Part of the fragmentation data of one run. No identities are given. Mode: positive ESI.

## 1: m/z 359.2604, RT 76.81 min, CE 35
Peak	m/e	Relative [%]
1	101.998	8
2	105.900	8
3	313.313	6
4	314.389	7
5	323.231	8
6	341.332	100

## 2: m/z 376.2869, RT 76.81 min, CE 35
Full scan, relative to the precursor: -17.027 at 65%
Peak	m/e	Relative [%]
1	145.005	11
2	163.987	10
3	169.150	29
4	191.179	11
5	215.264	19
6	230.818	12
7	251.246	17
8	255.087	16
9	257.258	20
10	263.134	18
11	265.153	14
12	267.030	14
13	286.187	18
14	287.356	12
15	304.886	12
16	306.149	13
17	313.274	78
18	317.039	16
19	322.292	12
20	325.148	16
21	330.118	28
22	331.394	10
23	334.239	10
24	341.186	46
25	343.167	10
26	358.398	100
27	359.258	83
28	360.005	14

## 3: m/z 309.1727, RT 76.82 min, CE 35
Peak	m/e	Relative [%]
1	103.043	32
2	116.986	10
3	126.966	35
4	134.994	17
5	137.065	6
6	146.983	49
7	165.098	11
8	169.100	7
9	174.959	9
10	177.194	8
11	179.055	82
12	183.155	6
13	189.104	9
14	196.948	10
15	219.049	7
16	231.042	13
17	233.050	10
18	235.253	8
19	249.011	14
20	251.202	31
21	255.117	8
22	263.198	19
23	266.847	19
24	273.123	24
25	281.171	13
26	290.679	13
27	291.287	100
28	294.047	8

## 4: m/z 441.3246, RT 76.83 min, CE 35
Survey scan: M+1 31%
Peak	m/e	Relative [%]
1	221.189	100
2	255.133	5
3	299.349	10
4	309.287	5
5	311.262	8
6	337.258	7
7	367.158	7
8	381.238	5
9	395.382	4
10	405.429	6
11	423.315	14

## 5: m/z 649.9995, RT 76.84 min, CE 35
Peak	m/e	Relative [%]
1	241.156	26
2	271.133	93
3	310.207	28
4	345.266	49
5	351.314	31
6	352.232	37
7	379.310	31
8	408.765	65
9	420.200	38
10	421.516	28
11	427.167	28
12	429.024	30
13	441.130	35
14	443.322	42
15	475.486	91
16	485.261	35
17	499.286	30
18	519.297	46
19	521.000	39
20	535.498	52
21	561.172	29
22	586.439	23
23	603.445	31
24	605.368	69
25	618.794	50
26	621.704	53
27	631.343	100
28	632.279	65

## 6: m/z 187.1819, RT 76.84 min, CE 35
Peak	m/e	Relative [%]
1	71.043	4
2	89.075	8
3	116.969	100
4	145.032	6

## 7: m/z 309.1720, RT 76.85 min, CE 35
Peak	m/e	Relative [%]
1	103.089	35
2	117.082	8
3	122.937	5
4	126.878	17
5	135.031	9
6	141.158	5
7	144.957	6
8	147.061	35
9	163.043	8
10	165.143	8
11	175.212	5
12	179.091	38
13	181.135	4
14	189.224	9
15	191.030	12
16	196.917	5
17	203.054	5
18	215.195	5
19	234.964	10
20	241.255	4
21	243.107	5
22	249.189	11
23	251.252	15
24	255.204	6
25	266.938	8
26	268.051	5
27	281.258	10
28	291.094	100

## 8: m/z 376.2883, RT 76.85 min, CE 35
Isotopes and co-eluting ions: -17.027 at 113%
Peak	m/e	Relative [%]
1	152.980	18
2	166.077	20
3	168.888	22
4	196.891	47
5	199.214	62
6	204.061	30
7	216.274	42
8	227.166	52
9	227.900	18
10	235.087	27
11	237.124	32
12	240.932	18
13	244.878	25
14	256.221	48
15	281.216	80
16	289.888	29
17	291.044	32
18	299.066	19
19	309.217	46
20	313.151	28
21	325.306	35
22	331.137	43
23	332.296	18
24	333.216	40
25	342.975	29
26	344.367	18
27	352.703	24
28	359.108	100

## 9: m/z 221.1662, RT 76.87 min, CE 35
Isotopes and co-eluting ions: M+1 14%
Peak	m/e	Relative [%]
1	104.972	24
2	122.930	100

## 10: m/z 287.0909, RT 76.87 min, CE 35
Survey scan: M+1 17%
Peak	m/e	Relative [%]
1	202.962	100

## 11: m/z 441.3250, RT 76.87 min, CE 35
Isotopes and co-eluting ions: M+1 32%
Peak	m/e	Relative [%]
1	180.993	5
2	209.022	5
3	221.118	100
4	224.949	5
5	264.929	5
6	267.205	7
7	283.276	6
8	299.219	30
9	309.110	8
10	311.212	8
11	315.364	6
12	323.175	7
13	325.160	4
14	327.202	5
15	331.259	7
16	339.370	6
17	350.940	5
18	352.894	12
19	366.989	15
20	373.220	5
21	381.189	13
22	382.139	9
23	383.371	13
24	395.387	5
25	405.061	6
26	409.456	6
27	411.389	5
28	423.262	28

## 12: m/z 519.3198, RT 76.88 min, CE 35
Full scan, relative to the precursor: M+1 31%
Peak	m/e	Relative [%]
1	185.096	30
2	271.058	24
3	433.156	5
4	501.381	100

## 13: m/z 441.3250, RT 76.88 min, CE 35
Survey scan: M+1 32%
Peak	m/e	Relative [%]
1	194.103	9
2	204.849	29
3	221.112	90
4	222.211	100
5	241.174	9
6	247.271	18
7	255.072	14
8	271.077	12
9	275.232	13
10	292.779	29
11	307.319	17
12	311.344	17
13	325.175	8
14	325.984	10
15	340.949	8
16	343.775	10
17	354.195	23
18	359.773	8
19	367.906	44
20	396.038	39
21	397.019	15
22	411.037	16
23	412.303	8
24	414.451	8
25	419.289	30
26	424.227	40
27	425.253	59
28	433.283	8

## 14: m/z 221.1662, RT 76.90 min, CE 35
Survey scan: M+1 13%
Peak	m/e	Relative [%]
1	105.016	25
2	122.965	100

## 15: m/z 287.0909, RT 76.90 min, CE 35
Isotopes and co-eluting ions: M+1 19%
Peak	m/e	Relative [%]
1	202.133	6
2	203.003	100

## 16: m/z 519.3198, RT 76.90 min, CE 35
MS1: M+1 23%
Peak	m/e	Relative [%]
1	184.973	29
2	271.108	22
3	433.166	6
4	501.383	100

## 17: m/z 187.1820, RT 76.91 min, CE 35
Peak	m/e	Relative [%]
1	71.025	4
2	89.045	10
3	116.955	100
4	145.011	7

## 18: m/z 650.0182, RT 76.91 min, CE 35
Peak	m/e	Relative [%]
1	271.120	47
2	285.042	29
3	351.264	26
4	372.368	21
5	376.389	33
6	379.097	23
7	390.777	31
8	401.201	22
9	417.336	24
10	423.224	23
11	445.283	22
12	473.371	23
13	486.303	25
14	500.312	27
15	565.453	28
16	574.241	25
17	575.366	54
18	586.065	24
19	593.270	35
20	594.211	27
21	601.489	25
22	604.068	23
23	605.610	30
24	613.334	85
25	621.893	39
26	626.212	27
27	631.239	100
28	631.982	42

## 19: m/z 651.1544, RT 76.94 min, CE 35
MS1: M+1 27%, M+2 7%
Peak	m/e	Relative [%]
1	271.078	91
2	272.064	100
3	434.154	11
4	519.003	29
5	520.214	81
6	566.088	9

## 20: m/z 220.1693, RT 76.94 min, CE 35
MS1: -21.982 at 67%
Peak	m/e	Relative [%]
1	104.973	27
2	121.991	100

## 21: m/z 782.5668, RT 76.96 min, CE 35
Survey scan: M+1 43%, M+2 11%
Peak	m/e	Relative [%]
1	271.045	63
2	354.220	38
3	369.406	39
4	404.216	21
5	417.967	27
6	432.162	28
7	445.001	52
8	496.195	70
9	502.693	24
10	512.508	34
11	520.189	68
12	526.093	23
13	527.265	39
14	590.107	30
15	597.602	44
16	599.197	23
17	620.512	23
18	636.355	20
19	652.376	34
20	667.702	31
21	691.982	23
22	693.517	47
23	705.696	21
24	713.722	68
25	746.377	38
26	750.647	38
27	759.875	58
28	764.245	100

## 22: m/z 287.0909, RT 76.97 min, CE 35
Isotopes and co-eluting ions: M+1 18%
Peak	m/e	Relative [%]
1	202.993	100
2	204.008	28

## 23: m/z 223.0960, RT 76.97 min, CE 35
Peak	m/e	Relative [%]
1	104.914	19
2	105.999	24
3	122.995	78
4	123.977	100
5	124.990	19
6	176.951	68
7	195.088	5
8	205.029	8
9	206.952	9

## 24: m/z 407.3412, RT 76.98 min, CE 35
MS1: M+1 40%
Peak	m/e	Relative [%]
1	122.982	7
2	169.012	8
3	187.017	11
4	221.149	40
5	223.262	5
6	227.089	6
7	235.230	5
8	249.132	12
9	263.325	14
10	277.241	4
11	300.272	4
12	313.202	7
13	317.350	7
14	319.001	7
15	324.338	6
16	342.797	10
17	347.225	16
18	349.151	25
19	350.338	15
20	363.449	5
21	367.082	6
22	371.229	5
23	372.456	17
24	376.422	4
25	389.351	83
26	390.365	100
27	392.308	6
28	393.378	8

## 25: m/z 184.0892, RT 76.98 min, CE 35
Peak	m/e	Relative [%]
1	112.102	9
2	129.994	7
3	138.037	6
4	139.818	4
5	141.902	6
6	142.889	13
7	147.971	50
8	166.048	100

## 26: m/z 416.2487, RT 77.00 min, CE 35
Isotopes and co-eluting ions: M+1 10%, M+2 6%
Peak	m/e	Relative [%]
1	309.066	6
2	380.928	100
3	398.372	19
4	399.279	8

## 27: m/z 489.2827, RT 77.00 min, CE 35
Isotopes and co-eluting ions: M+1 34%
Peak	m/e	Relative [%]
1	147.033	27
2	215.121	22
3	221.052	23
4	233.238	15
5	251.196	13
6	289.156	19
7	307.239	12
8	325.272	100
9	471.419	76

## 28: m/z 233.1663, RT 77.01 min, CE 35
Peak	m/e	Relative [%]
1	104.914	56
2	123.064	100
3	149.026	19
4	212.137	6
5	215.191	6

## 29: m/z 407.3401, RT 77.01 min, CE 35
Peak	m/e	Relative [%]
1	169.031	14
2	198.213	4
3	221.136	52
4	253.108	5
5	255.155	5
6	272.103	6
7	275.926	5
8	276.839	7
9	278.962	6
10	301.841	8
11	317.132	8
12	319.174	6
13	322.391	12
14	326.975	6
15	333.050	4
16	335.325	8
17	336.795	4
18	345.266	5
19	347.140	22
20	348.260	6
21	349.336	37
22	361.196	19
23	372.357	15
24	375.884	5
25	377.368	8
26	389.266	100
27	390.418	73
28	393.131	5

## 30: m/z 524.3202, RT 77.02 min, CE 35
Peak	m/e	Relative [%]
1	150.987	28
2	198.011	17
3	205.065	16
4	211.238	15
5	221.249	24
6	231.912	30
7	294.220	16
8	314.186	16
9	325.328	16
10	348.829	19
11	380.772	15
12	403.208	16
13	414.923	39
14	417.197	32
15	437.165	17
16	439.132	20
17	450.022	28
18	462.738	17
19	464.025	29
20	465.259	15
21	465.882	19
22	467.283	19
23	478.201	33
24	488.695	36
25	489.347	31
26	494.134	15
27	506.297	100
28	507.335	70

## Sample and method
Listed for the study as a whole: Petroselinum crispum, blank sample
MS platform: LTQ-FT (Thermo Fisher Scientific)
This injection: tissue: shoot; cultivar: Paramount; treatment: greenhouse grown, 15N labeled; organism: Petroselinum crispum
Data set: LC-MS analysis of parsley
